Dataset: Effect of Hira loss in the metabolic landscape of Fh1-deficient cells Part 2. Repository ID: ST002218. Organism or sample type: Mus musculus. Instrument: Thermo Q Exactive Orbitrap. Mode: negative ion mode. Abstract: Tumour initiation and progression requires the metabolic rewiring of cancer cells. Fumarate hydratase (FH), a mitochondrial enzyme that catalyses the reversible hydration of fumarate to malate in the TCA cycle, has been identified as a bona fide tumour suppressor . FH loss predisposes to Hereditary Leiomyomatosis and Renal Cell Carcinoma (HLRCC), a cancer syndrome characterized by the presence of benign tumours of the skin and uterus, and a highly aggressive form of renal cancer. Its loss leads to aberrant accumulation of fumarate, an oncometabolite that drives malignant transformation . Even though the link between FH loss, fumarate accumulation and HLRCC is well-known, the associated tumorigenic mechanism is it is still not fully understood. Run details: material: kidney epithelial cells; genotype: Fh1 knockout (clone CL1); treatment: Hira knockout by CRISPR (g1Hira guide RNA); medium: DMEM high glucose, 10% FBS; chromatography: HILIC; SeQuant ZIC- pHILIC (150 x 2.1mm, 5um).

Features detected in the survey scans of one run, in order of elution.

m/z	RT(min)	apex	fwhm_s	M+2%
552.954	12.61	1.3e5	9	-
462.922	12.61	9.8e4	5	-
364.945	12.63	7.6e5	9	-
84.009	12.63	7.6e5	14	-
150.980	12.63	2.5e5	9	-
268.916	12.63	1.6e5	10	-
114.056	12.63	1.1e5	204	-
429.021	12.63	1.0e5	6	-
95.025	12.63	1.0e5	10	-
728.795	12.63	9.5e4	11	-
489.994	12.63	9.4e4	9	-
624.803	12.63	9.3e4	9	-
535.038	12.65	6.8e5	9	-
98.974	12.65	3.4e5	21	-
159.066	12.65	1.4e5	311	-
211.134	12.65	1.3e5	138	-
135.082	12.65	1.1e5	313	-
436.966	12.65	1.0e5	6	-
241.012	12.67	5.7e5	9	-
387.010	12.67	3.4e5	14	-
289.033	12.69	8.2e5	11	-
80.965	12.69	3.2e5	16	-
117.056	12.69	1.1e5	6	-
219.186	12.69	9.9e4	20	-
583.047	12.71	7.0e5	10	3
112.052	12.71	4.4e5	344	-
98.967	12.71	3.5e5	8	-
605.029	12.71	1.8e5	10	-
96.964	12.71	1.5e5	8	-
96.980	12.71	1.2e5	13	-
800.983	12.71	9.3e4	9	-
236.903	12.71	9.0e4	16	-
271.105	12.73	8.5e5	9	-
485.070	12.73	8.4e5	9	-
681.024	12.73	4.0e5	10	-
165.019	12.73	3.9e5	308	-
677.216	12.73	2.7e5	8	-
855.172	12.73	2.6e5	8	-
779.001	12.73	2.2e5	11	-
144.054	12.73	2.1e5	8	-
579.238	12.73	1.9e5	6	-
775.193	12.73	1.5e5	6	-
103.040	12.73	1.4e5	315	-
154.087	12.73	1.2e5	126	-
873.171	12.73	1.1e5	5	-
876.977	12.73	1.0e5	11	-
409.075	12.73	1.0e5	9	-
703.006	12.75	1.6e5	11	-
507.052	12.75	1.4e5	10	-
587.031	12.75	1.4e5	10	-
102.020	12.75	1.3e5	228	-
93.019	12.75	1.3e5	33	-
123.902	12.75	1.1e5	116	-
311.097	12.75	1.1e5	9	-
141.265	12.75	1.0e5	7	-
663.026	12.77	6.7e5	11	-
685.008	12.77	2.6e5	10	-
782.985	12.77	2.3e5	13	-
205.160	12.77	1.1e5	314	-
122.033	12.77	1.1e5	315	-
858.981	12.77	9.5e4	6	-
103.999	12.79	4.3e5	115	-
80.965	12.79	3.2e5	10	-
761.003	12.79	2.8e5	11	-
96.973	12.79	1.8e5	21	-
248.973	12.79	1.4e5	102	-
96.975	12.79	1.2e5	10	-
184.002	12.82	5.8e5	9	-
608.837	12.82	2.0e5	8	-
281.979	12.82	1.6e5	9	-
732.048	12.82	9.6e4	10	-
610.800	12.84	2.8e5	8	-
74.991	12.84	1.6e5	318	-
532.842	12.84	9.7e4	8	-
191.129	12.84	9.2e4	30	-
480.982	12.86	3.6e5	20	-
170.997	12.88	1.0e6	57	-
175.036	12.88	9.9e5	8	-
84.009	12.88	7.2e5	13	-
132.030	12.88	5.5e5	10	-
425.081	12.88	5.3e5	9	-
362.051	12.88	4.5e5	11	-
273.013	12.88	1.7e5	9	-
268.998	12.88	1.4e5	8	-
799.920	12.88	1.3e5	13	-
523.058	12.88	1.0e5	9	-
225.007	12.88	9.6e4	14	-
98.025	12.90	7.4e5	13	-
87.009	12.90	5.0e5	11	-
417.021	12.90	1.3e5	10	-
598.949	12.90	1.3e5	10	-
92.026	12.90	1.0e5	34	-
701.943	12.92	6.7e5	19	-
500.973	12.92	6.6e5	19	-
319.044	12.92	3.4e5	10	-
821.900	12.92	1.8e5	26	-
151.040	12.92	1.8e5	328	-
137.024	12.92	1.2e5	63	-
626.935	12.92	1.0e5	9	-
264.474	12.92	9.6e4	9	-
543.936	12.92	9.4e4	6	-
139.007	12.92	9.0e4	23	-
272.000	12.94	8.8e5	11	3
263.475	12.94	7.4e5	15	-
369.977	12.94	2.9e5	13	-
516.973	12.94	1.6e5	8	-
94.038	12.94	1.6e5	318	-
545.969	12.94	1.3e5	16	-
724.915	12.94	9.7e4	19	-
221.150	12.94	9.6e4	63	-
126.500	12.94	9.1e4	14	-
85.030	12.96	5.4e5	16	-
739.892	12.96	8.8e4	20	-
288.132	12.98	8.9e5	9	-
157.087	12.98	2.5e5	310	-
358.948	12.98	1.2e5	7	-
252.491	12.98	1.2e5	13	-
386.109	12.98	1.2e5	10	-
119.035	12.98	1.1e5	316	-
199.001	12.98	9.0e4	7	-
532.030	12.98	8.8e4	6	-
454.977	13.00	9.0e5	10	-
519.052	13.00	7.1e5	7	-
766.019	13.00	4.2e5	9	-
552.954	13.00	1.5e5	9	-
308.979	13.00	1.1e5	9	-
373.100	13.02	1.1e6	7	-
742.069	13.02	5.3e5	11	8
440.133	13.02	4.9e5	9	-
219.563	13.02	4.2e5	9	-
309.507	13.02	1.6e5	13	-
149.009	13.02	1.5e5	13	-
476.959	13.02	1.3e5	10	-
574.936	13.02	1.3e5	10	-
216.981	13.05	9.3e5	11	4
471.078	13.05	2.3e5	9	-
445.016	13.05	2.0e5	8	-
145.062	13.05	1.9e5	5	-
146.046	13.05	1.0e5	5	-
378.982	13.05	9.7e4	10	-
85.030	13.07	5.9e5	16	-
124.122	13.07	1.2e5	323	-
840.046	13.07	1.2e5	10	-
219.186	13.07	1.0e5	16	-
625.948	13.09	5.1e5	28	-
723.921	13.09	3.8e5	26	-
158.082	13.09	1.2e5	314	-
155.071	13.09	1.1e5	69	-
303.083	13.11	2.8e5	10	-
150.971	13.11	1.6e5	10	-
447.032	13.11	9.4e4	11	-
349.054	13.13	2.4e5	18	-
406.035	13.13	1.2e5	30	-
129.092	13.15	1.1e6	38	-
145.123	13.15	1.4e5	320	-
98.025	13.17	7.2e5	14	-
412.883	13.17	7.2e5	27	-
120.046	13.17	1.5e5	333	-
166.975	13.17	1.0e5	16	-
643.117	13.17	9.9e4	9	-
314.906	13.19	6.2e5	29	-
510.860	13.21	2.2e5	16	-
194.928	13.21	1.6e5	11	-
532.842	13.21	1.4e5	25	-
608.838	13.21	1.1e5	15	-
499.988	13.21	9.3e4	20	-
402.011	13.23	8.8e5	16	-
338.067	13.23	1.5e5	8	-
630.819	13.23	9.4e4	18	-
178.884	13.26	3.3e5	45	-
194.900	13.26	1.2e5	42	-
198.992	13.26	1.2e5	16	-
98.025	13.28	7.5e5	9	-
380.940	13.28	1.8e5	18	-
143.035	13.28	1.0e5	319	-
191.020	13.30	1.1e6	22	-
282.963	13.30	1.0e6	16	2
115.004	13.30	7.3e5	5	-
180.981	13.30	3.8e5	22	-
289.068	13.30	2.6e5	8	-
387.046	13.30	1.2e5	9	-
334.001	13.32	6.1e5	9	-
370.979	13.32	5.2e5	13	-
218.013	13.32	5.2e5	9	-
138.971	13.32	3.6e5	8	-
422.017	13.32	3.6e5	9	-
355.983	13.32	3.2e5	9	-
333.991	13.32	2.3e5	9	-
453.960	13.32	2.0e5	8	-
431.977	13.32	1.8e5	9	-
258.005	13.32	1.6e5	9	-
148.991	13.32	1.5e5	8	-
551.937	13.32	1.5e5	8	-
120.013	13.32	1.0e5	8	-
73.029	13.34	5.2e5	18	-
709.122	13.36	6.0e5	10	12
85.029	13.36	5.0e5	8	-
633.128	13.36	1.7e5	9	-
731.104	13.36	1.4e5	9	-
306.067	13.36	1.4e5	8	-
807.099	13.36	1.1e5	11	-
113.036	13.36	1.1e5	318	-
588.075	13.38	9.6e5	9	5
744.084	13.38	8.9e5	10	7
371.538	13.38	8.1e5	10	-
293.534	13.38	1.0e5	11	-
219.185	13.38	9.8e4	51	-
842.062	13.38	9.0e4	9	-
98.025	13.40	7.7e5	16	-
84.009	13.40	6.9e5	23	-
88.988	13.40	6.8e5	6	-
87.009	13.40	4.5e5	9	-
284.911	13.40	4.1e5	18	-
197.895	13.40	2.9e5	47	-
275.088	13.40	2.3e5	9	-
134.895	13.40	2.1e5	6	-
194.905	13.40	9.4e4	11	-
186.965	13.40	9.4e4	10	-
353.004	13.42	3.7e5	6	-
434.865	13.42	1.2e5	25	-
554.123	13.45	5.2e5	9	-
98.956	13.45	4.4e5	24	-
336.887	13.45	1.4e5	9	-
352.968	13.47	7.4e5	6	-
264.951	13.47	4.4e5	5	-
362.929	13.47	1.0e5	5	-
85.029	13.49	5.7e5	5	-
292.914	13.49	2.0e5	9	-
306.953	13.49	2.0e5	6	-
181.072	13.49	1.5e5	324	-
246.941	13.49	1.1e5	5	-
244.952	13.49	1.1e5	6	-
219.186	13.49	1.1e5	51	-
338.979	13.49	1.0e5	6	-
359.040	13.51	2.2e5	6	-
148.964	13.51	2.0e5	8	-
267.900	13.51	1.6e5	9	-
194.917	13.53	1.2e5	6	-
465.982	13.53	9.7e4	19	-
85.030	13.55	6.0e5	20	-
247.057	13.55	4.6e5	9	-
196.885	13.55	4.5e5	20	-
80.965	13.55	3.4e5	141	-
97.959	13.55	2.7e5	10	-
314.877	13.55	1.9e5	6	-
118.942	13.55	1.8e5	9	-
218.905	13.55	1.4e5	6	-
122.025	13.55	1.3e5	302	-
406.014	13.55	1.2e5	6	-
229.046	13.55	1.2e5	8	-
345.025	13.55	1.1e5	9	-
195.927	13.57	3.2e5	9	-
176.917	13.57	2.8e5	9	-
308.048	13.57	2.2e5	11	-
314.886	13.57	2.0e5	9	-
336.859	13.57	1.8e5	6	-
127.040	13.57	1.2e5	197	-
292.905	13.57	1.0e5	9	-
129.019	13.59	9.4e5	11	-
73.029	13.59	5.1e5	5	-
87.009	13.59	5.0e5	24	-
216.919	13.59	4.2e5	13	-
625.938	13.59	1.4e5	6	-
336.869	13.59	1.3e5	9	-
404.043	13.59	1.3e5	14	-
412.861	13.59	9.0e4	9	-
119.071	13.59	8.9e4	284	-
314.896	13.61	3.8e5	13	-
254.904	13.61	1.8e5	23	-
412.872	13.61	1.5e5	14	-
336.878	13.61	1.0e5	8	-
96.966	13.61	9.8e4	30	-
174.937	13.64	1.7e5	21	-
98.025	13.68	7.2e5	9	-
84.009	13.70	7.5e5	25	-
73.030	13.70	5.5e5	29	-
293.045	13.70	2.7e5	8	-
284.911	13.70	2.1e5	28	-
106.041	13.70	1.0e5	10	-
580.939	13.72	6.2e5	16	7
402.995	13.72	4.2e5	19	-
244.997	13.72	1.8e5	9	-
678.916	13.72	1.2e5	14	-
602.923	13.74	5.9e5	22	-
504.929	13.74	5.6e5	22	18
700.896	13.74	2.0e5	24	-
859.291	13.74	1.8e5	22	-
78.959	13.76	7.4e5	5	-
154.966	13.76	5.5e5	17	-
168.981	13.76	4.1e5	8	-
290.968	13.76	2.4e5	9	-
296.820	13.76	1.6e5	8	-
354.062	13.76	1.0e5	8	-
251.962	13.78	2.3e5	22	-
504.945	13.78	1.6e5	24	-
372.985	13.78	1.0e5	15	-
275.018	13.80	2.1e5	30	-
133.087	13.80	1.5e5	314	-
539.995	13.80	1.3e5	20	-
213.186	13.80	1.1e5	318	-
604.070	13.82	4.3e5	10	-
158.926	13.82	9.0e4	13	-
722.876	13.82	8.9e4	18	-
292.924	13.85	8.1e5	30	-
98.025	13.87	7.3e5	8	-
314.906	13.87	4.5e5	66	-
390.901	13.87	1.1e5	29	-
252.019	13.89	3.3e5	13	-
176.936	13.91	9.1e5	46	-
282.963	13.91	1.7e5	39	-
334.880	13.91	1.3e5	30	-
412.883	13.93	3.1e5	29	-
134.895	13.95	4.4e5	5	-
197.895	13.95	3.1e5	32	-
136.892	13.95	1.8e5	8	-
180.842	13.95	1.1e5	11	-
191.010	13.95	9.4e4	6	-
406.035	13.95	9.2e4	62	-
532.843	13.97	1.0e5	28	-
98.025	14.02	7.6e5	11	-
87.009	14.02	4.9e5	10	-
404.055	14.02	1.2e5	48	-
134.895	14.04	4.1e5	5	-
296.820	14.04	3.0e5	13	-
370.021	14.04	2.1e5	10	-
178.844	14.04	8.9e4	17	-
144.067	14.06	1.1e5	323	-
560.045	14.08	3.4e5	9	-
484.049	14.08	1.6e5	8	-
601.938	14.08	1.1e5	23	-
503.945	14.08	1.0e5	19	-
582.027	14.08	9.1e4	9	-
89.024	14.10	1.1e6	9	-
251.470	14.12	1.4e5	23	-
111.009	14.14	8.4e5	38	-
84.009	14.14	6.4e5	6	-
520.066	14.14	5.8e5	9	-
542.048	14.14	4.6e5	9	-
640.025	14.14	2.2e5	9	-
205.035	14.14	1.5e5	10	-
168.050	14.14	9.0e4	305	-
210.540	14.16	7.7e5	9	-
444.070	14.16	4.7e5	9	-
173.009	14.16	3.7e5	11	-
618.042	14.16	1.2e5	9	-
738.001	14.16	1.1e5	11	-
153.067	14.18	4.5e5	15	-
579.955	14.18	1.6e5	25	-
98.025	14.21	7.6e5	34	-
87.009	14.21	5.5e5	19	-
219.164	14.21	1.1e5	276	-
96.960	14.23	1.1e6	11	-
96.009	14.23	3.6e5	41	-
129.092	14.31	1.1e6	266	-
84.009	14.35	6.7e5	21	-
147.030	14.35	4.0e5	11	-
248.024	14.35	2.0e5	13	-
360.971	14.37	1.3e5	82	-
89.025	14.39	1.1e6	23	-
601.010	14.39	4.9e5	10	-
698.988	14.39	4.2e5	10	-
289.010	14.39	1.6e5	10	-
339.992	14.39	1.6e5	47	-
720.969	14.39	1.2e5	10	-
818.946	14.39	8.9e4	9	-
796.965	14.42	1.8e5	10	-
365.066	14.42	1.3e5	8	-
622.992	14.42	1.1e5	11	-
107.050	14.42	1.0e5	256	-
170.943	14.42	9.9e4	11	-
73.030	14.44	5.1e5	9	-
87.009	14.44	4.8e5	6	-
134.895	14.44	2.2e5	13	-
85.030	14.46	5.3e5	16	-
178.884	14.46	3.1e5	89	-
115.004	14.46	1.9e5	202	-
199.134	14.46	8.9e4	270	-
106.041	14.48	1.3e5	13	-
458.949	14.50	1.4e5	53	-
438.083	14.54	4.8e5	13	-
100.041	14.54	1.4e5	313	-
254.913	14.56	2.4e5	99	-
82.030	14.56	1.1e5	314	-
78.959	14.61	3.6e5	8	-
522.987	14.63	1.6e5	34	-
85.030	14.65	5.1e5	15	-
208.976	14.65	1.0e5	10	-
143.916	14.67	1.8e5	14	-
111.009	14.69	5.5e5	32	-
73.030	14.69	5.2e5	9	-
475.049	14.69	4.0e5	9	-
226.532	14.69	3.3e5	9	-
573.027	14.69	2.9e5	10	-
543.951	14.69	2.3e5	30	-
671.004	14.69	2.2e5	9	-
595.009	14.69	1.1e5	9	-
692.986	14.69	1.0e5	9	-
619.962	14.69	1.0e5	23	-
641.943	14.75	1.0e5	33	-
84.009	14.80	6.4e5	20	-
